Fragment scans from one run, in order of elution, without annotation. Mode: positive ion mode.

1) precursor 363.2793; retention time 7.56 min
peakList = {98.9733: 120, 107.0850: 100, 121.1008: 75, 151.1102: 111, 169.1224: 178, 178.1347: 108, 273.1443: 76, 283.1610: 91, 294.3168: 172, 303.2064: 133, 321.2088: 215, 322.2151: 122, 340.2225: 85, 363.2847: 999}

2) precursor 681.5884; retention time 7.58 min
peakList = {95.0844: 418, 107.0840: 263, 109.0997: 401, 121.0998: 620, 123.1154: 285, 135.1158: 610, 147.1164: 284, 149.1305: 298, 161.1318: 274, 175.1474: 290, 191.1793: 237, 287.2731: 721, 305.2831: 429, 323.2939: 999}

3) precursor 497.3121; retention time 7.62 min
peakList = {98.9828: 313, 137.0928: 31, 155.0094: 999, 156.0093: 58, 172.9823: 31, 173.0211: 122, 181.0736: 34, 184.0712: 89, 229.0451: 68, 313.2312: 40, 355.1749: 31, 495.3422: 61}

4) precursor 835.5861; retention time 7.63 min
peakList = {155.0070: 60, 155.0710: 31, 165.0903: 31, 321.2754: 85, 373.1692: 50, 373.2359: 421, 374.2401: 89, 483.3535: 39, 484.2496: 34, 484.3540: 395, 485.3595: 999, 486.3582: 345, 487.3644: 62, 833.4982: 35}

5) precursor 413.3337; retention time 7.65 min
peakList = {131.0843: 170, 151.0742: 411, 159.0818: 122, 173.1338: 82, 177.0593: 66, 177.0913: 999, 178.0936: 191, 188.0809: 102, 189.0048: 66, 189.0977: 69, 191.1052: 445, 203.1058: 252, 337.2064: 72, 355.2005: 76}

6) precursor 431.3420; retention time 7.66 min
peakList = {147.0727: 64, 151.0740: 999, 152.0773: 148, 177.0931: 305, 189.0901: 111, 191.1076: 125, 201.0484: 50, 203.1035: 126, 217.1307: 50, 257.0651: 54, 270.0727: 48, 355.2123: 87, 371.1905: 68, 413.3398: 51}

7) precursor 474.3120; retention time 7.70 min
peakList = {132.0426: 42, 134.0581: 77, 153.0415: 77, 160.0387: 150, 178.0486: 560, 179.0523: 65, 196.0598: 999, 197.0622: 97}

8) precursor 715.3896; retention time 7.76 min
peakList = {121.1049: 85, 233.1922: 106, 247.1332: 180, 248.1235: 77, 256.1533: 92, 279.1190: 83, 293.1746: 83, 307.2336: 181, 465.2086: 410, 466.2265: 108, 491.1265: 91, 491.2618: 999, 492.2715: 420, 553.3120: 81}

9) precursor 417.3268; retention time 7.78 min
peakList = {98.9746: 57, 109.1001: 67, 137.0583: 999, 137.1346: 65, 149.0920: 82, 151.0788: 60, 161.1014: 61, 165.0915: 113, 173.0973: 57, 175.0762: 64, 177.0954: 139, 178.0949: 89, 185.1320: 64, 191.1012: 90}

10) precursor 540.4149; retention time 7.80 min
peakList = {102.0891: 120, 123.1148: 137, 124.1213: 49, 184.0740: 94, 185.0702: 38, 283.2643: 368, 284.2681: 85, 285.2703: 31, 337.1988: 33, 340.3193: 999, 341.3218: 171, 342.3042: 31, 366.3456: 39, 540.4214: 219}

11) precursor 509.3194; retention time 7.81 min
peakList = {121.1032: 44, 165.0915: 525, 166.0920: 104, 167.1081: 44, 172.0894: 52, 173.0955: 67, 190.0927: 45, 205.1217: 697, 206.1270: 103, 245.0479: 999, 246.0491: 101, 256.2618: 42, 285.0795: 355, 286.0844: 67}

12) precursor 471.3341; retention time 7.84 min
peakList = {81.0246: 226, 134.0694: 226, 165.0965: 251, 169.0822: 218, 177.0506: 259, 178.0484: 612, 191.1031: 218, 196.0573: 969, 213.0858: 381, 313.2030: 237, 321.2751: 999, 322.2824: 464, 469.3434: 359}

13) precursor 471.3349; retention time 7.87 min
peakList = {151.0679: 69, 160.0318: 73, 177.0939: 87, 187.1469: 91, 196.0587: 197, 213.0898: 168, 214.0676: 90, 243.0583: 71, 310.1895: 81, 319.1924: 68, 321.2364: 95, 321.2769: 999, 322.2781: 168, 469.3405: 69}

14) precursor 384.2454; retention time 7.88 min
peakList = {103.0513: 91, 107.0481: 35, 131.0477: 148, 135.0425: 999, 136.0451: 101, 145.0630: 62, 149.0590: 39, 157.0620: 39, 161.0588: 109, 173.0587: 38, 175.0708: 30, 187.0743: 59}

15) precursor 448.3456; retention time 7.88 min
peakList = {151.0759: 74, 152.0814: 73, 164.0830: 281, 165.0871: 39, 189.0889: 92, 191.1057: 999, 192.1092: 107, 430.3446: 52}

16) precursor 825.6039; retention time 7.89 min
peakList = {321.2771: 31, 376.3192: 104, 377.2421: 32, 377.2655: 49, 469.3280: 57, 470.3360: 88, 471.3440: 999, 472.3463: 275, 473.3525: 63}

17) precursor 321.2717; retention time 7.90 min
peakList = {81.0678: 261, 91.0525: 443, 93.0677: 380, 95.0844: 999, 105.0683: 518, 107.0843: 593, 109.0993: 630, 113.0588: 286, 119.0843: 329, 121.1001: 307, 131.0841: 276, 133.0996: 305, 135.1154: 212, 321.2755: 268}

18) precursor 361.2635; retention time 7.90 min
peakList = {81.0710: 236, 87.0440: 244, 95.0824: 183, 97.1013: 195, 98.9739: 999, 116.9846: 575, 121.0992: 239, 155.1100: 205, 161.1297: 192, 188.1352: 192, 189.1228: 283, 198.1322: 210, 291.1076: 232, 358.3212: 205}

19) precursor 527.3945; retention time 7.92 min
peakList = {95.0834: 87, 98.9730: 349, 116.9834: 160, 189.1221: 999, 190.1274: 61, 198.1277: 965, 207.1344: 66, 321.2766: 113, 335.2279: 124, 358.2626: 542, 358.7637: 187, 359.2684: 68, 377.2354: 467, 378.2420: 164}

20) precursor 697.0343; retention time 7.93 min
peakList = {189.1216: 121, 198.1270: 159, 358.2630: 515, 358.7652: 219, 359.2667: 57, 361.2709: 999, 362.2744: 115, 377.2360: 55}

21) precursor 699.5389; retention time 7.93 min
peakList = {189.1215: 64, 198.1267: 72, 358.2628: 183, 358.7650: 103, 359.2649: 35, 361.2706: 999, 362.2739: 210}

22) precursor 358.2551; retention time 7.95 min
peakList = {95.0832: 186, 96.0861: 109, 98.9733: 999, 109.0984: 134, 110.1009: 138, 116.9828: 413, 119.0819: 157, 134.9959: 225, 136.1175: 121, 168.1214: 118, 189.1219: 535, 198.1254: 140, 225.1112: 116, 335.2208: 152}

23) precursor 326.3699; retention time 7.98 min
peakList = {186.2214: 999, 187.2207: 119, 205.0057: 93}

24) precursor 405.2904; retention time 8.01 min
peakList = {95.0851: 47, 123.0813: 38, 150.0648: 33, 151.0740: 999, 152.0785: 102, 188.1172: 48, 191.1057: 106, 205.1224: 52, 339.2084: 33}

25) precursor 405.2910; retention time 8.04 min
peakList = {123.0787: 51, 151.0743: 999, 152.0778: 112, 177.0897: 39, 191.1057: 140, 205.1196: 43}

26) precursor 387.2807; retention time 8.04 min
peakList = {93.0673: 48, 151.0741: 308, 163.1111: 119, 164.1140: 48, 173.0921: 58, 175.1119: 84, 176.0838: 95, 177.0899: 192, 191.1055: 999, 192.1093: 131, 205.1201: 144, 206.1246: 58, 230.9876: 63, 324.3179: 62}

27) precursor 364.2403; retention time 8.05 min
peakList = {108.0416: 149, 109.1031: 44, 110.0589: 67, 123.1149: 51, 136.0390: 999, 137.0267: 40, 137.0460: 88, 154.0490: 54, 159.1162: 42, 248.1335: 41, 262.1410: 79, 320.2618: 77, 346.2325: 70, 347.2365: 92}

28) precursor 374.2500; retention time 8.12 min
peakList = {95.0848: 55, 107.0845: 47, 119.0842: 76, 130.9991: 120, 137.1378: 38, 145.0994: 52, 149.0105: 194, 167.0229: 170, 263.2347: 46, 319.1941: 281, 320.1987: 68, 337.2037: 999, 338.2097: 164, 355.2111: 84}

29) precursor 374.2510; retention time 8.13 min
peakList = {91.0521: 52, 93.0692: 56, 95.0845: 49, 130.9995: 132, 135.1157: 63, 149.0128: 153, 167.0217: 95, 223.0493: 63, 263.2354: 61, 319.1939: 282, 320.1962: 95, 337.2044: 999, 338.2089: 177, 355.2120: 92}

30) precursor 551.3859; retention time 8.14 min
peakList = {95.0858: 66, 131.0000: 156, 149.0128: 225, 167.0212: 138, 197.1190: 169, 243.1423: 76, 263.2372: 121, 319.1925: 242, 337.2050: 999, 337.2766: 96, 338.2057: 225, 355.2144: 71, 374.2571: 105, 393.2254: 70}

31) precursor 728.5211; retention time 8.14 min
peakList = {197.1184: 74, 206.1262: 33, 243.1432: 41, 263.2357: 58, 319.1934: 41, 337.2045: 171, 337.2735: 39, 338.2098: 38, 374.2578: 274, 374.7592: 135, 375.2529: 81, 377.2661: 999, 378.2692: 83, 393.2322: 35}

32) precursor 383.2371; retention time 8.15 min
peakList = {107.0830: 278, 130.9993: 417, 142.9964: 259, 151.0120: 268, 157.0141: 279, 160.0998: 487, 171.0315: 284, 173.1069: 354, 185.0096: 259, 201.0055: 356, 215.0194: 314, 229.0052: 389, 333.1493: 376, 335.1623: 999}

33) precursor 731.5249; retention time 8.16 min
peakList = {184.0717: 106, 337.2059: 54, 375.2499: 127, 376.2541: 33, 377.2660: 999, 378.2682: 253, 379.2746: 42, 403.2874: 33}

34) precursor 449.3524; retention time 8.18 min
peakList = {135.0755: 98, 149.0945: 73, 151.0742: 999, 152.0753: 120, 163.1108: 105, 164.0814: 105, 165.0912: 522, 166.0922: 135, 177.0891: 286, 184.9470: 79, 187.1137: 101, 191.1049: 710, 203.1109: 76, 205.1217: 236}

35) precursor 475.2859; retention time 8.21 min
peakList = {95.0866: 34, 165.0925: 59, 196.0616: 31, 205.0540: 33, 251.0465: 999, 252.0460: 199, 292.0751: 36, 307.1089: 679, 308.1140: 184, 337.2194: 31, 363.1713: 519, 364.1761: 89}

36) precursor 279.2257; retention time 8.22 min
peakList = {81.0692: 247, 91.0519: 124, 93.0681: 410, 95.0840: 999, 105.0667: 204, 107.0830: 200, 109.0999: 644, 119.0841: 233, 123.1134: 219, 131.0834: 214, 135.1163: 156, 149.0930: 228, 149.1304: 147, 173.1326: 151}

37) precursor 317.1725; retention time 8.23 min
peakList = {95.0861: 82, 110.9749: 143, 123.0447: 89, 146.9913: 138, 165.0061: 94, 171.0340: 66, 173.1019: 74, 189.0490: 86, 227.0952: 94, 245.1046: 121, 291.1239: 67, 297.1389: 94, 297.2110: 67, 317.1754: 999}

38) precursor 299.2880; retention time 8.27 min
peakList = {79.0528: 79, 81.0669: 107, 93.0685: 107, 95.0842: 999, 96.0849: 58, 97.0988: 83, 98.1017: 53, 109.0996: 591, 110.1045: 117, 130.9997: 51, 133.0990: 70, 137.1301: 81, 140.9851: 81, 267.1650: 53}

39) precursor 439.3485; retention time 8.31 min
peakList = {107.0831: 186, 109.1007: 326, 119.0833: 195, 121.0986: 180, 133.0990: 215, 147.1158: 182, 163.1485: 263, 175.1453: 195, 189.1633: 798, 191.1785: 338, 201.1628: 248, 203.1781: 999, 215.1783: 236, 217.1918: 198}

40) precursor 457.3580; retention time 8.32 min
peakList = {109.1024: 86, 133.0996: 115, 147.1144: 223, 161.1289: 97, 175.1480: 87, 177.1603: 127, 189.1630: 318, 191.1782: 500, 192.1837: 110, 203.1787: 999, 204.1822: 231, 205.1937: 113, 217.1923: 87, 249.1820: 160}

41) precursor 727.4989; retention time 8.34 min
peakList = {125.0162: 56, 184.0710: 32, 237.1071: 32, 249.1488: 47, 275.2368: 30, 374.2545: 52, 374.3052: 165, 375.2515: 999, 375.3142: 37, 376.2529: 268}

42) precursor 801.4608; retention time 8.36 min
peakList = {98.9757: 28, 108.0910: 32, 181.0811: 44, 265.1352: 29, 279.1544: 35, 305.1141: 36, 333.2013: 79, 421.2877: 31, 491.2635: 168, 492.2638: 40, 551.2760: 75, 552.2769: 50, 689.3861: 46, 801.4724: 999}

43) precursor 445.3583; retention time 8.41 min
peakList = {137.0956: 69, 149.0943: 54, 165.0905: 999, 166.0948: 105, 177.0914: 72, 189.0900: 33, 203.1057: 168, 231.1361: 32}

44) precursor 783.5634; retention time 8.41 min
peakList = {184.0724: 999, 185.0733: 61, 401.2664: 139, 403.2804: 933, 404.2873: 229, 405.2803: 44, 783.5673: 38}

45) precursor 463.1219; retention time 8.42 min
peakList = {165.0911: 433, 191.1051: 71, 203.1064: 365, 207.0305: 85, 223.0636: 397, 224.0659: 93, 225.0428: 999, 226.0435: 187, 227.0394: 73, 281.0496: 159, 285.0108: 131, 299.0618: 839, 300.0625: 216, 301.0609: 95}

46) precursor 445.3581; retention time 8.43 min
peakList = {137.0947: 61, 165.0901: 999, 166.0936: 117, 177.0887: 68, 189.0899: 39, 191.1072: 33, 203.1060: 173}

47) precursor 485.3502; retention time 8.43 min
peakList = {121.0571: 329, 160.0477: 311, 161.1340: 293, 165.0871: 351, 178.0442: 282, 197.0089: 425, 197.0715: 311, 209.0139: 293, 224.0606: 326, 227.0265: 304, 321.2798: 999, 356.3212: 699, 483.3533: 436}

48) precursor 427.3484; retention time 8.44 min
peakList = {137.0972: 65, 149.0930: 156, 151.0753: 68, 165.0907: 956, 166.0910: 82, 177.0907: 73, 189.0915: 272, 191.1023: 159, 203.1062: 999, 204.1105: 143, 205.1177: 73, 217.1207: 133, 231.1331: 81, 410.3041: 63}

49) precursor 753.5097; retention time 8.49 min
peakList = {125.0206: 56, 375.2499: 999, 376.2523: 168, 377.2625: 38, 401.2659: 970, 402.2700: 224, 403.2816: 109}

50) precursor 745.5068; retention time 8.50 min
peakList = {125.0194: 31, 333.2394: 31, 375.2492: 999, 376.2548: 222, 393.2611: 830, 394.2635: 218, 395.2694: 34}

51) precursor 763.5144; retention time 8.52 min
peakList = {184.0736: 121, 333.2382: 57, 393.2612: 999, 394.2631: 248, 395.2702: 54}

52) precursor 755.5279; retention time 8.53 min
peakList = {125.0220: 44, 184.0742: 166, 375.2500: 999, 376.2534: 229, 401.2674: 121, 403.2834: 702, 404.2827: 262}

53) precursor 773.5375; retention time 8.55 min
peakList = {184.0848: 51, 185.0166: 36, 307.2218: 100, 390.2766: 32, 393.2610: 999, 394.2585: 414, 396.1787: 31, 401.2680: 101, 403.2815: 735, 404.2818: 197, 405.3089: 31, 443.3576: 44, 595.3986: 71, 756.6109: 35}

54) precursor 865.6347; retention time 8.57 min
peakList = {281.1359: 46, 321.2740: 105, 403.2813: 285, 404.2834: 50, 409.1785: 45, 483.3430: 109, 484.3487: 265, 485.3612: 999, 486.3660: 321, 487.3762: 126, 862.5018: 50, 863.5574: 75}

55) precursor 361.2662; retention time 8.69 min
peakList = {81.0303: 87, 93.0679: 128, 95.0475: 999, 95.0861: 150, 105.0682: 115, 107.0489: 149, 117.0697: 123, 119.0847: 88, 121.0618: 134, 131.0821: 144, 135.0810: 116, 143.0840: 89, 145.1007: 113, 157.1039: 83}

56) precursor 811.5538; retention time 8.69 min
peakList = {184.0723: 99, 401.2658: 212, 402.2690: 71, 433.2927: 999, 434.2960: 288}

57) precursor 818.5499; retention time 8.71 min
peakList = {277.2142: 74, 401.2658: 364, 402.2679: 50, 437.1911: 35, 439.2752: 57, 440.1981: 36, 440.2900: 999, 441.2924: 275, 442.2955: 37, 443.3133: 44}

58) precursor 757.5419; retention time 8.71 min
peakList = {184.0724: 225, 379.2790: 177, 380.2860: 59, 401.2662: 999, 402.2703: 220, 403.2675: 34}

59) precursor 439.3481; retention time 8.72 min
peakList = {109.1005: 198, 119.0843: 153, 133.0997: 151, 135.1159: 201, 147.1164: 205, 149.1309: 268, 161.1304: 156, 163.1479: 145, 189.1632: 607, 191.1780: 467, 201.1631: 299, 203.1788: 999, 204.1824: 154, 205.1945: 266}

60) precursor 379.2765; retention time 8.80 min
peakList = {91.0528: 90, 93.0685: 101, 95.0477: 556, 95.0841: 102, 105.0682: 108, 107.0835: 86, 113.0580: 999, 119.0844: 113, 121.0992: 129, 131.0845: 100, 135.1145: 130, 145.0997: 91, 159.1162: 83, 219.2097: 84}

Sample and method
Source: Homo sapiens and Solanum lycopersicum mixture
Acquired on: maXis
Preparation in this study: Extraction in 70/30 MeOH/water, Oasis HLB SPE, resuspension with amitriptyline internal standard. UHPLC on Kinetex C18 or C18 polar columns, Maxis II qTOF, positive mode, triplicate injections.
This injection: extract: 70/30 methanol/water, SPE Oasis HLB; serum percent: 40; material: mixture of human serum (NIST SRM 1950), human fecal extracts and tomato seedling extract
Title: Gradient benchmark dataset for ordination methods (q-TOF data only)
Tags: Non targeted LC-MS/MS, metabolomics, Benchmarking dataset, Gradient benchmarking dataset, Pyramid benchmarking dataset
